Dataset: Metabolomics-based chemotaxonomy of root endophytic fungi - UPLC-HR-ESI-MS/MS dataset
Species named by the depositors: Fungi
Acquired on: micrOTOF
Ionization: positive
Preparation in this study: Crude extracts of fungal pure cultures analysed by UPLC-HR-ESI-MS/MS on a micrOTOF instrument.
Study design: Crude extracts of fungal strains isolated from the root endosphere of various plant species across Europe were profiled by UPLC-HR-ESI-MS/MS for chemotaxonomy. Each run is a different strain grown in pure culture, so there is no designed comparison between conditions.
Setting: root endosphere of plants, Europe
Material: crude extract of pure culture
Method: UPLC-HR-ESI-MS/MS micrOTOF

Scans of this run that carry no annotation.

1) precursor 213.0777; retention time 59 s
MZ <- c(97.0245, 97.0308, 97.0370, 97.0433, 111.0474, 112.0468, 118.0615, 119.0780, 124.0706, 130.0622, 146.0774, 147.1001, 148.0491, 151.0313)
ab <- c(33, 44, 36, 27, 31, 75, 85, 100, 29, 83, 24, 27, 25, 26)

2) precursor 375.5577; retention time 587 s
MZ <- c(106.0850, 120.0992, 157.1011, 195.1144, 209.1252, 221.1311, 222.1427, 223.1377, 235.1538, 236.1482, 249.1664, 250.1699, 251.1854, 317.2298)
ab <- c(32, 44, 77, 54, 27, 60, 24, 38, 100, 25, 80, 67, 30, 29)
